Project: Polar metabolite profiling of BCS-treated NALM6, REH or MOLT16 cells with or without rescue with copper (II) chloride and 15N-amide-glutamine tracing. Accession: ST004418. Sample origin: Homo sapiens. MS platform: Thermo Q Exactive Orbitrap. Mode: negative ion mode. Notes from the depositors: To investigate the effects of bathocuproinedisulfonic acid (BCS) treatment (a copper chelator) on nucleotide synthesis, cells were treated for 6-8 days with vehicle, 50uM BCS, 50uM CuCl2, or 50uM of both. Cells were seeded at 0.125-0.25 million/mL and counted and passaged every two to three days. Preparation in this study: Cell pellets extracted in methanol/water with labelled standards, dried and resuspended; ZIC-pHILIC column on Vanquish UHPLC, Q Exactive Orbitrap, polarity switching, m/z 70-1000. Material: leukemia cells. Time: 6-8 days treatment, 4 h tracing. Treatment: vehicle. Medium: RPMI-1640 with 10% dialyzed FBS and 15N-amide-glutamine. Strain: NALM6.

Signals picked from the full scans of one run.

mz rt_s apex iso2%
440.829 1150 2.8e5 -
294.766 1150 2.0e5 -
646.788 1150 2.0e5 -
271.946 1150 1.8e5 -
540.821 1150 1.6e5 -
336.891 1150 1.6e5 -
189.944 1152 1.5e6 -
944.021 1152 6.1e5 -
162.905 1152 5.7e5 -
228.839 1152 5.0e5 -
243.980 1152 4.3e5 -
653.796 1152 4.2e5 -
188.933 1152 3.4e5 -
334.730 1152 3.1e5 -
481.888 1152 3.0e5 -
860.382 1152 3.0e5 -
400.833 1152 2.9e5 -
417.862 1152 2.7e5 -
188.871 1152 2.7e5 -
931.024 1152 2.6e5 -
400.650 1152 2.6e5 -
600.817 1152 2.3e5 -
122.932 1152 2.3e5 -
268.940 1152 2.1e5 -
73.728 1152 2.1e5 -
440.612 1152 1.6e5 -
203.987 1153 2.0e6 -
228.923 1153 7.5e5 -
124.973 1153 5.7e5 -
228.948 1153 4.6e5 -
162.971 1153 4.5e5 -
288.888 1153 2.3e5 -
313.918 1153 1.7e5 -
220.919 1153 1.6e5 -
586.818 1153 1.6e5 -
386.881 1153 1.4e5 -
441.107 1153 1.2e5 -
257.982 1154 1.8e5 -
294.772 1154 1.5e5 -
789.739 1155 3.8e5 -
101.990 1155 2.3e5 -
438.866 1155 1.8e5 -
182.924 1155 1.7e5 -
354.893 1155 1.5e5 -
873.713 1156 2.7e5 -
895.703 1156 2.7e5 -
334.735 1156 2.2e5 -
419.867 1156 1.6e5 -
347.908 1156 1.5e5 -
335.063 1156 1.4e5 -
253.928 1156 1.4e5 -
667.284 1156 1.4e5 -
162.955 1157 8.0e5 -
244.964 1157 3.1e5 -
266.930 1157 2.8e5 -
102.991 1157 1.8e5 -
122.965 1159 3.0e5 -
228.843 1159 2.6e5 -
439.863 1159 1.3e5 -
860.381 1160 4.2e5 -
162.907 1160 3.6e5 -
99.009 1160 3.1e5 -
295.035 1160 1.6e5 -
334.870 1160 1.5e5 -
229.027 1162 2.5e5 -
180.959 1162 1.8e5 -
866.717 1162 1.7e5 -
123.006 1162 1.5e5 -
767.748 1163 2.0e5 -
240.951 1163 1.2e5 -
979.343 1165 2.3e5 -
188.932 1165 2.1e5 -
228.948 1165 1.7e5 -
246.930 1165 1.3e5 -
200.959 1166 2.4e5 -
825.395 1166 1.6e5 -
878.210 1166 1.5e5 -
931.025 1166 1.4e5 -
817.398 1168 1.3e5 -
838.725 1169 1.3e5 -
900.693 1171 1.3e5 -
794.729 1172 2.0e5 -
852.711 1172 2.0e5 -
878.707 1172 1.6e5 -
759.407 1172 1.2e5 -
865.372 1172 1.2e5 -
138.943 1174 7.4e5 -
779.731 1174 3.8e5 -
726.749 1174 3.8e5 -
693.763 1174 3.7e5 -
746.745 1174 3.5e5 -
832.713 1174 2.7e5 -
799.727 1174 2.4e5 -
905.693 1174 2.2e5 -
885.695 1174 2.2e5 -
830.050 1174 1.9e5 -
808.060 1174 1.7e5 -
938.676 1174 1.4e5 -
673.767 1175 4.3e5 -
640.781 1175 3.9e5 -
587.799 1175 2.0e5 -
375.870 1175 5.9e5 -
840.700 1175 5.1e5 -
620.785 1175 3.6e5 -
946.665 1175 3.2e5 -
567.802 1175 2.3e5 -
860.695 1175 1.4e5 -
924.682 1175 1.3e5 -
408.855 1176 7.5e5 -
461.838 1176 1.4e5 -
522.807 1177 6.6e5 8
628.772 1177 6.2e5 10
734.736 1177 4.4e5 -
99.009 1177 3.3e5 -
681.754 1177 2.5e5 -
754.732 1177 2.2e5 -
701.749 1177 2.1e5 -
648.768 1177 2.1e5 -
807.714 1177 2.0e5 -
595.786 1177 1.9e5 -
787.718 1177 1.8e5 -
656.755 1177 1.8e5 -
575.789 1177 1.6e5 -
416.843 1178 2.2e6 7
456.835 1178 1.0e6 -
355.873 1178 5.8e5 -
562.800 1178 3.3e5 -
350.871 1178 2.4e6 6
856.674 1178 2.9e5 -
750.710 1178 2.7e5 -
284.899 1178 2.6e5 -
689.741 1178 2.2e5 -
962.639 1178 1.9e5 -
636.758 1178 1.9e5 -
742.722 1178 1.8e5 -
603.773 1178 1.6e5 -
709.736 1178 1.6e5 -
795.704 1178 1.3e5 -
583.776 1178 1.2e5 -
363.861 1179 3.0e5 -
578.774 1179 2.3e5 22
383.857 1179 2.1e5 -
697.728 1179 1.6e5 -
611.759 1179 1.4e5 -
472.809 1180 6.6e5 17
538.781 1180 4.6e5 13
644.746 1180 4.4e5 12
257.982 1180 4.3e5 -
424.830 1180 3.2e5 -
872.649 1180 2.2e5 -
766.684 1180 1.9e5 -
591.763 1180 1.5e5 -
978.613 1180 1.5e5 -
672.729 1180 1.3e5 -
485.799 1181 1.3e5 -
652.732 1181 1.3e5 -
432.816 1181 1.4e6 12
660.720 1181 2.6e5 21
371.847 1181 1.8e5 -
888.622 1181 1.4e5 -
391.844 1181 1.4e5 -
493.786 1181 1.3e5 -
594.748 1182 1.9e5 -
440.803 1183 1.9e5 -
610.722 1183 1.6e5 -
288.896 1183 1.6e5 -
782.658 1183 1.5e5 -
904.597 1183 1.3e5 -
501.773 1183 1.2e5 -
366.845 1184 1.5e6 13
488.783 1184 5.0e5 -
554.755 1184 3.9e5 -
95.986 1184 1.8e6 -
180.934 1184 2.7e5 -
676.693 1184 2.3e5 32
798.632 1184 1.3e5 -
920.571 1184 1.3e5 -
448.791 1185 1.1e6 20
504.757 1186 4.5e5 -
570.729 1186 3.9e5 35
304.870 1186 1.7e5 -
814.605 1186 1.4e5 -
626.696 1186 1.4e5 -
382.819 1187 1.5e6 -
692.667 1187 1.9e5 38
94.993 1187 4.4e5 -
708.641 1187 1.9e5 26
82.975 1187 1.9e5 -
456.777 1187 1.5e5 -
830.580 1187 1.4e5 -
548.748 1187 1.4e5 -
118.959 1189 8.4e5 -
98.949 1189 1.3e5 -
99.009 1195 3.3e5 -
